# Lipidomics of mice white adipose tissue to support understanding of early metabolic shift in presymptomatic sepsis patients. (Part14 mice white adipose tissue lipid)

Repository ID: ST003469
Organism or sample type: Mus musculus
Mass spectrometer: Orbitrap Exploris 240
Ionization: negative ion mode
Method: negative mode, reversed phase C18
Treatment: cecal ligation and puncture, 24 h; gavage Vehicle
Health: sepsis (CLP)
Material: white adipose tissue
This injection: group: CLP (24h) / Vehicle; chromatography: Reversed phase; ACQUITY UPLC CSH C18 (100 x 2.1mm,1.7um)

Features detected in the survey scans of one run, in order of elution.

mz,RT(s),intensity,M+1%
655.159,245,7.6e5,57
510.197,246,8.9e5,26
546.174,246,8.0e5,29
799.142,246,6.3e5,66
744.482,246,4.2e5,44
550.168,246,2.5e5,33
604.461,246,2.5e5,34
520.226,246,1.8e5,30
223.028,247,1.1e6,-
818.065,247,7.2e5,68
828.094,247,6.0e5,64
297.047,247,6.0e5,-
431.032,247,4.1e5,33
808.035,247,2.8e5,60
521.082,247,2.5e5,47
721.514,247,2.4e5,43
593.122,247,1.7e5,-
719.149,247,1.6e5,63
461.116,247,1.6e5,-
530.398,247,1.7e5,-
817.502,248,4.1e5,47
540.427,248,2.9e5,40
494.421,248,1.5e5,34
662.476,249,5.4e5,40
745.117,249,3.9e5,66
758.080,249,1.1e6,58
739.156,249,1.1e6,56
748.052,249,6.7e5,60
768.109,249,4.1e5,64
519.103,249,2.7e5,-
720.481,249,1.7e5,33
207.837,250,4.4e5,-
752.047,250,2.9e5,39
803.104,251,2.3e5,76
744.047,252,1.7e5,66
558.173,253,3.1e5,34
576.403,254,2.9e5,34
770.498,254,2.5e5,45
808.513,254,2.1e5,47
568.202,254,1.7e5,27
528.427,255,2.9e5,35
518.398,255,1.9e5,30
482.421,255,1.7e5,30
492.109,255,1.7e5,-
756.422,255,1.6e5,51
818.066,255,4.8e5,70
799.140,255,4.5e5,61
828.094,255,3.3e5,61
297.047,255,3.2e5,22
808.037,255,2.7e5,61
341.049,255,2.0e5,13
664.434,256,7.3e5,42
793.502,257,2.0e5,53
819.517,258,1.0e6,50
688.492,258,9.0e5,38
655.068,259,2.7e5,54
229.921,259,2.7e5,-
614.419,259,2.1e5,35
430.126,259,1.7e5,20
475.266,259,7.0e5,25
484.162,259,5.7e5,44
686.476,259,4.7e5,40
474.133,259,4.4e5,45
209.834,259,2.0e5,-
494.191,259,1.9e5,36
802.502,259,1.8e5,55
474.270,259,1.6e5,-
656.159,260,3.6e5,-
717.104,260,3.1e5,65
231.917,260,2.0e5,-
690.230,260,1.8e5,-
217.866,261,3.8e5,-
574.451,261,1.9e5,50
263.889,261,1.7e5,-
692.228,261,1.5e5,45
215.868,261,5.7e5,-
789.144,261,5.0e5,78
798.127,261,3.1e5,-
203.087,261,2.8e5,-
731.066,261,2.7e5,56
849.111,261,2.2e5,80
928.033,261,2.1e5,-
562.168,262,8.9e5,31
239.949,262,3.6e5,-
225.897,262,3.3e5,-
555.333,262,2.5e5,42
461.116,262,2.1e5,38
581.180,262,2.0e5,-
774.529,263,8.5e5,49
803.105,263,7.5e5,-
804.106,263,6.2e5,81
559.307,263,5.2e5,32
602.181,263,4.4e5,43
612.209,263,3.8e5,45
486.348,263,3.3e5,-
934.067,263,2.5e5,79
572.197,263,1.5e5,-
905.113,263,5.6e5,75
603.314,263,3.2e5,33
622.238,263,1.9e5,24
924.037,264,5.8e5,81
778.502,265,6.5e5,41
916.007,265,5.3e5,49
914.009,265,4.3e5,76
799.124,265,4.1e5,-
801.128,265,1.7e5,-
940.088,265,1.6e5,62
860.066,265,9.3e5,72
875.142,265,7.5e5,78
850.037,265,6.0e5,67
797.126,265,5.2e5,-
831.113,265,4.5e5,82
855.502,265,4.0e5,58
824.146,265,3.4e5,64
828.096,265,2.5e5,71
779.470,266,4.4e5,38
818.066,266,3.5e5,68
834.033,266,2.8e5,52
796.516,266,1.7e5,-
788.075,267,8.2e5,71
727.102,267,8.1e5,64
755.961,267,5.0e5,57
824.004,267,4.7e5,67
798.101,267,3.6e5,68
639.127,267,3.4e5,58
815.973,267,2.5e5,55
588.403,267,2.4e5,35
722.050,267,2.1e5,54
772.025,267,2.1e5,60
1098.202,267,1.9e5,68
683.135,267,1.8e5,57
769.148,267,1.8e5,60
782.045,267,1.6e5,46
753.964,267,4.1e5,49
593.122,267,3.4e5,50
750.529,267,3.2e5,34
820.569,267,2.6e5,33
736.492,267,2.6e5,37
780.046,267,2.5e5,81
813.975,267,1.9e5,74
761.997,267,1.8e5,48
730.502,267,1.7e5,42
660.461,268,3.7e5,46
695.130,268,3.2e5,52
714.055,268,2.7e5,48
704.026,268,1.7e5,64
678.471,269,1.7e5,48
818.555,269,1.8e5,49
618.477,269,1.6e5,43
346.177,270,3.6e5,21
618.254,270,2.4e5,35
608.225,270,1.7e5,51
656.284,271,4.0e5,39
666.312,271,3.5e5,37
766.502,271,1.9e5,47
562.186,272,4.3e5,33
560.190,272,2.9e5,35
229.874,272,2.8e5,-
526.206,272,1.6e5,27
803.105,272,1.5e5,-
221.842,273,5.8e5,-
692.247,273,9.4e5,37
702.275,273,6.9e5,41
696.241,273,3.1e5,34
953.121,273,3.0e5,88
693.379,273,2.6e5,47
662.476,274,5.9e5,44
789.144,274,3.5e5,75
219.845,274,8.9e5,-
255.822,274,2.0e5,-
846.529,274,2.0e5,61
257.819,274,2.0e5,-
776.018,274,1.9e5,60
834.530,274,1.8e5,51
661.438,274,1.8e5,42
666.444,274,1.5e5,27
774.021,275,2.7e5,85
765.990,275,1.6e5,33
261.892,276,2.4e5,-
640.434,276,8.3e5,37
341.049,276,1.6e5,-
776.544,277,5.7e5,43
778.502,277,3.0e5,46
502.137,277,2.6e5,-
512.166,277,2.0e5,34
504.135,277,1.7e5,-
579.070,278,5.9e5,45
519.103,278,5.7e5,47
669.120,278,5.6e5,67
271.921,278,1.7e5,-
680.487,278,1.7e5,38
346.018,278,1.7e5,-
780.515,278,1.6e5,47
702.450,278,6.5e5,41
256.955,278,6.2e5,-
493.242,278,3.4e5,-
299.002,278,2.9e5,-
746.498,278,2.2e5,44
717.469,278,1.7e5,34
743.138,279,4.9e5,67
956.441,279,3.3e5,54
858.087,279,1.7e5,-
826.484,280,1.2e6,48
210.950,280,7.2e5,-
888.454,280,6.6e5,42
221.025,280,6.5e5,8
748.468,280,3.9e5,51
894.471,280,2.6e5,52
810.459,280,2.1e5,47
775.487,280,2.1e5,46
590.419,280,1.9e5,29
1471.998,280,1.7e5,85
805.485,280,4.2e5,32
704.487,280,2.2e5,-
803.517,280,2.2e5,-
816.457,280,1.7e5,-
949.423,280,1.6e5,47
790.524,282,3.1e5,-
731.066,282,2.9e5,61
754.502,283,8.9e5,56
890.090,284,5.5e5,-
203.082,284,3.2e5,-
936.094,284,1.8e5,82
942.067,284,7.4e5,-
952.094,284,5.9e5,81
820.408,284,5.2e5,43
945.065,284,4.2e5,-
888.395,284,3.0e5,-
826.426,284,2.8e5,-
243.053,284,2.2e5,-
915.090,284,1.7e5,-
995.143,284,1.5e5,-
688.492,285,1.2e6,38
758.438,285,8.3e5,48
923.141,285,3.8e5,85
641.437,285,3.1e5,-
941.147,285,2.5e5,77
970.100,285,2.5e5,92
839.173,285,2.1e5,-
848.160,285,2.1e5,-
581.140,285,1.9e5,-
928.066,285,1.9e5,-
227.494,285,1.8e5,-
806.557,285,1.8e5,-
916.091,285,1.7e5,-
203.087,286,1.1e6,-
297.047,286,8.6e5,21
871.184,286,7.2e5,74
915.191,286,6.7e5,68
203.074,286,5.1e5,-
828.196,286,3.8e5,-
857.115,286,3.7e5,70
900.119,286,3.6e5,-
201.071,286,2.5e5,-
960.071,286,2.4e5,-
887.113,286,2.2e5,-
919.167,286,2.2e5,-
886.114,286,2.1e5,-
864.193,286,2.0e5,-
838.176,286,2.0e5,-
792.519,286,1.9e5,-
929.071,286,1.8e5,-
897.080,286,1.1e6,51
847.087,286,4.4e5,55
891.090,286,3.4e5,-
918.031,286,3.1e5,91
880.060,286,2.8e5,87
888.117,286,2.4e5,-
889.172,286,2.4e5,-
905.062,286,2.4e5,-
837.175,286,2.1e5,-
783.188,286,1.9e5,-
943.067,287,6.2e5,-
920.030,287,4.7e5,74
847.161,287,2.8e5,-
946.064,287,2.8e5,66
845.164,287,2.0e5,57
881.518,288,8.8e5,50
944.065,288,7.9e5,-
822.529,288,6.1e5,48
840.498,288,1.7e5,76
831.503,288,5.9e5,52
901.121,288,2.7e5,-
742.502,288,2.3e5,-
372.901,288,2.0e5,-
918.169,288,1.8e5,-
656.228,290,3.4e5,-
654.231,290,3.1e5,35
559.433,291,8.3e5,37
621.301,291,6.1e5,34
631.331,291,4.7e5,49
843.503,291,3.8e5,47
657.279,291,3.4e5,36
641.359,291,3.1e5,-
658.407,291,1.8e5,-
872.546,292,3.0e5,60
652.456,292,3.0e5,33
714.054,292,1.9e5,59
695.129,292,1.9e5,52
407.295,292,1.8e5,-
702.507,292,1.7e5,44
688.492,293,7.1e5,44
700.492,293,2.0e5,57
742.466,293,1.9e5,-
806.528,294,4.0e5,-
756.517,294,2.9e5,63
628.434,295,2.2e5,33
857.131,295,9.1e5,73
934.066,295,7.5e5,78
779.115,295,5.0e5,68
938.093,295,4.6e5,80
806.135,295,4.0e5,63
877.113,295,3.3e5,87
699.094,295,2.3e5,65
905.980,295,2.0e5,77
974.021,295,2.0e5,77
572.189,295,1.7e5,-
976.020,296,2.2e5,47
948.117,296,2.1e5,86
807.533,297,2.2e5,23
678.450,297,6.9e5,43
692.457,297,2.1e5,-
788.544,298,1.6e5,66
831.502,299,5.6e5,49
760.513,299,4.6e5,36
229.921,299,2.7e5,-
261.892,299,2.3e5,-
341.049,299,1.9e5,-
819.502,300,9.1e5,45
670.445,300,2.1e5,36
922.559,301,4.7e5,58
566.442,301,2.2e5,31
215.868,302,4.7e5,-
792.517,302,2.8e5,44
706.503,302,2.4e5,-
719.534,304,6.3e5,45
765.492,304,5.1e5,58
939.160,304,1.9e5,63
796.408,305,5.4e5,49
893.155,305,4.2e5,82
802.424,305,2.3e5,49
598.205,305,1.8e5,41
724.408,305,1.7e5,33
734.437,305,8.6e5,44
864.395,305,3.4e5,40
700.492,305,2.9e5,48
818.157,305,1.7e5,-
819.157,305,1.6e5,43
803.105,306,6.3e5,73
849.110,306,4.1e5,61
588.467,306,2.1e5,42
817.157,306,2.1e5,-
811.374,306,1.6e5,-
953.122,307,3.2e5,96
1000.129,307,1.5e5,78
704.026,309,5.9e5,46
738.135,309,4.6e5,59
667.135,309,3.4e5,40
795.517,309,2.8e5,52
708.021,309,2.4e5,36
653.180,309,2.1e5,58
730.503,309,7.4e5,46
857.518,309,6.6e5,48
822.529,309,6.4e5,50
728.109,309,3.8e5,63
764.037,309,2.9e5,56
745.116,309,2.4e5,74
774.066,309,2.3e5,56
768.518,309,1.7e5,-
866.517,310,2.3e5,40
632.429,310,1.9e5,-
899.490,310,1.7e5,44
671.099,310,9.3e5,60
949.506,310,2.8e5,54
1011.475,310,1.7e5,55
409.311,311,6.3e5,32
692.465,311,5.9e5,47
722.497,312,9.9e5,37
846.423,312,4.9e5,48
852.441,312,2.2e5,43
491.359,312,1.6e5,35
761.546,313,2.7e5,43
784.453,314,8.0e5,44
502.138,314,3.4e5,-
512.166,314,2.6e5,31
504.135,314,2.4e5,-
914.410,314,2.4e5,59
221.842,314,6.0e5,-
229.874,314,3.1e5,-
219.845,315,8.6e5,-
263.889,315,1.8e5,-
209.834,315,1.7e5,-
976.382,315,1.5e5,43
205.840,316,4.2e5,-
654.450,316,4.2e5,38
255.822,316,2.3e5,-
700.492,316,6.3e5,29
231.917,316,2.3e5,-
802.122,316,1.6e5,-
207.837,317,4.2e5,-
